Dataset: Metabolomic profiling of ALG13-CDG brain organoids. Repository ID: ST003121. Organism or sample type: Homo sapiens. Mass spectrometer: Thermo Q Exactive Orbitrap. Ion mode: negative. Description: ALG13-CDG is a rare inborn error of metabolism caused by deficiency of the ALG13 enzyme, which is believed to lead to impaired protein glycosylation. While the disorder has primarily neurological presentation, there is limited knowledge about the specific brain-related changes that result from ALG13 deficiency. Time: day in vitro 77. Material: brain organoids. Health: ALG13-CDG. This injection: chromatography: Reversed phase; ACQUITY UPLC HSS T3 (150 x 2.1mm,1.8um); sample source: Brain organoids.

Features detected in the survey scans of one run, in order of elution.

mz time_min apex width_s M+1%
403.008 17.71 5.3e6 17 9
167.035 17.71 3.7e6 5 -
325.065 17.71 3.2e6 20 13
607.175 17.71 1.7e6 8 25
629.157 17.71 7.5e5 15 23
130.944 17.73 1.1e7 3 -
191.020 17.73 6.3e6 20 -
119.035 17.73 4.8e6 9 -
87.045 17.74 1.7e7 6 -
133.014 17.78 6.5e6 5 -
87.045 17.80 1.7e7 2 -
212.075 17.80 1.4e7 23 -
141.017 17.80 9.8e6 4 -
87.045 17.82 1.7e7 3 -
167.035 17.82 1.4e7 2 -
237.007 17.90 5.6e5 11 -
141.017 17.91 1.1e7 9 -
157.051 17.91 3.3e6 22 -
139.040 17.91 9.9e5 23 -
482.962 17.91 7.8e5 41 11
113.061 17.94 9.5e5 25 -
170.082 17.96 1.1e7 14 9
87.045 17.99 1.8e7 8 -
141.017 17.99 1.2e7 4 -
133.014 18.01 6.5e6 18 -
130.059 18.02 3.5e6 22 3
175.098 18.04 4.8e6 14 -
116.929 18.05 1.6e7 4 -
211.059 18.05 8.7e5 23 11
87.045 18.06 1.8e7 2 -
101.061 18.06 1.2e6 56 -
132.924 18.09 3.3e6 3 -
116.929 18.10 1.6e7 5 -
141.017 18.10 1.5e7 9 -
133.014 18.14 6.7e6 3 -
175.098 18.14 5.0e6 3 -
132.924 18.14 3.5e6 14 -
159.066 18.14 1.8e6 29 -
87.045 18.15 1.7e7 5 -
128.108 18.16 7.9e5 26 -
212.075 18.17 1.2e7 2 -
274.166 18.17 1.6e6 44 -
286.166 18.17 6.4e5 57 -
141.017 18.19 1.4e7 4 -
116.929 18.21 1.7e7 9 -
212.075 18.22 1.3e7 2 -
87.045 18.26 1.8e7 2 -
212.075 18.26 1.4e7 6 -
175.098 18.26 3.5e6 15 -
303.192 18.27 5.7e5 46 -
505.989 18.34 4.9e6 25 11
527.971 18.34 8.4e5 25 -
87.045 18.35 1.7e7 3 -
87.045 18.38 1.7e7 6 -
133.014 18.38 6.5e6 13 -
119.035 18.38 4.8e6 18 -
202.109 18.38 3.9e6 33 10
116.921 18.38 3.3e6 71 -
154.124 18.38 5.2e5 42 -
137.025 18.50 1.6e6 19 -
116.929 18.53 1.6e7 2 -
130.944 18.53 1.3e7 44 -
133.014 18.53 6.7e6 13 -
119.035 18.53 5.3e6 6 -
132.924 18.53 3.5e6 20 -
99.045 18.53 1.2e6 55 -
87.045 18.58 1.7e7 4 -
87.045 18.60 1.7e7 4 -
212.075 18.60 1.3e7 11 -
130.944 18.60 1.3e7 11 -
240.124 18.60 8.6e5 19 15
119.035 18.64 5.3e6 4 -
127.077 18.67 6.4e6 6 8
212.075 18.70 1.3e7 4 -
87.045 18.72 1.7e7 6 -
116.929 18.74 1.6e7 9 -
132.924 18.75 3.2e6 6 -
143.071 18.75 1.5e6 35 -
230.140 18.75 7.8e5 26 -
133.014 18.81 6.2e6 11 -
240.124 18.82 6.5e5 5 -
130.944 18.85 1.3e7 3 -
113.022 18.85 9.4e5 149 -
352.158 18.86 5.3e5 55 -
133.014 18.89 5.8e6 13 -
240.124 18.89 5.0e5 11 -
129.020 18.90 5.2e5 87 -
212.075 18.96 1.3e7 16 -
191.020 18.96 5.0e6 13 -
186.114 18.96 5.0e6 28 9
147.030 18.96 2.0e6 9 -
210.150 19.00 3.3e6 23 -
641.132 19.00 1.8e6 9 27
419.987 19.02 1.1e6 11 13
320.052 19.02 8.6e5 6 -
401.338 19.02 6.8e5 25 -
418.039 19.02 5.1e5 11 -
185.082 19.05 1.2e6 28 11
355.259 19.05 8.6e5 25 23
284.223 19.06 9.8e5 25 21
147.030 19.07 1.4e6 9 -
212.075 19.09 1.3e7 6 -
357.275 19.09 7.9e5 27 -
295.202 19.12 8.7e5 21 -
355.073 19.13 5.0e5 18 -
289.101 19.14 2.1e6 15 15
333.091 19.15 1.5e6 16 -
130.944 19.18 1.6e7 3 -
707.078 19.20 9.2e5 17 26
663.114 19.23 2.9e6 20 26
685.096 19.23 2.0e6 18 -
364.025 19.23 1.2e6 19 -
424.047 19.23 1.0e6 19 -
323.069 19.23 5.3e5 20 -
358.017 19.24 7.9e5 13 -
284.041 19.24 5.4e5 20 -
147.030 19.25 1.2e6 5 -
216.051 19.25 7.2e5 19 -
130.944 19.26 1.6e7 4 -
240.051 19.26 4.8e6 20 10
110.025 19.26 2.3e6 20 -
402.053 19.26 7.2e5 11 -
196.062 19.26 5.5e5 20 -
418.030 19.27 7.3e5 9 -
353.034 19.30 8.7e5 17 27
368.153 19.32 1.9e6 8 -
345.275 19.32 5.0e5 34 -
119.035 19.33 5.8e6 156 -
132.924 19.33 5.6e6 37 -
114.934 19.34 1.4e6 123 -
201.026 19.35 1.3e7 23 6
100.934 19.35 9.0e6 144 -
223.020 19.35 5.9e6 50 7
99.926 19.35 3.2e6 244 -
117.929 19.35 3.2e6 229 -
113.926 19.35 2.3e6 237 -
202.026 19.35 1.7e6 19 13
187.010 19.35 1.0e6 19 -
209.004 19.35 7.5e5 32 -
229.057 19.35 5.6e5 23 -
127.001 19.36 4.3e6 98 4
283.028 19.36 3.7e6 16 5
365.031 19.37 9.0e5 13 -
299.006 19.38 2.4e6 24 9
381.009 19.38 6.8e5 17 -
305.023 19.39 1.6e6 24 8
156.991 19.39 1.2e6 57 -
236.992 19.40 5.9e5 20 -
269.013 19.40 5.6e5 17 -
217.003 19.41 1.1e7 33 7
132.924 19.41 5.7e6 4 -
116.921 19.41 5.4e6 88 -
121.030 19.41 3.3e6 344 -
189.008 19.41 1.3e6 30 -
101.934 19.41 1.1e6 130 -
202.988 19.41 9.0e5 27 -
133.924 19.41 6.0e5 120 -
197.043 19.41 5.6e5 84 -
169.012 19.42 1.6e6 81 -
169.048 19.42 1.3e6 105 -
183.028 19.42 5.0e5 78 -
257.151 19.46 6.0e5 25 -
317.976 19.48 1.0e6 54 -
236.093 19.49 2.0e6 16 13
316.978 19.49 8.3e5 53 -
244.155 19.52 2.8e6 24 14
132.924 19.53 5.0e6 6 -
118.927 19.54 8.6e5 107 -
236.971 19.55 2.2e6 89 -
141.092 19.56 1.0e7 22 -
213.964 19.56 1.9e6 13 8
212.075 19.58 1.3e7 32 -
234.976 19.58 5.6e6 89 -
185.043 19.58 1.2e6 82 -
235.974 19.59 2.8e6 80 -
260.187 19.59 7.2e5 52 -
132.924 19.59 4.7e6 3 -
147.030 19.59 7.7e5 16 -
238.108 19.62 1.5e6 20 13
99.082 19.62 1.3e6 27 -
100.934 19.64 8.3e6 57 -
141.092 19.65 1.2e7 2 -
141.092 19.68 1.2e7 3 -
203.129 19.71 1.7e6 66 -
163.040 19.71 1.3e6 27 -
221.139 19.71 1.2e6 55 12
239.090 19.72 9.4e5 20 -
157.087 19.76 1.0e7 20 9
579.028 19.77 5.7e6 14 17
147.030 19.77 1.1e6 6 -
601.010 19.78 9.3e5 14 19
87.009 19.79 8.8e6 355 -
132.924 19.79 5.1e6 17 -
117.919 19.79 1.3e6 210 -
141.092 19.81 1.6e7 9 -
212.075 19.81 1.3e7 8 -
289.010 19.82 9.6e5 8 -
200.166 19.84 6.7e5 90 -
199.098 19.84 6.0e5 30 -
258.171 19.84 5.2e5 31 -
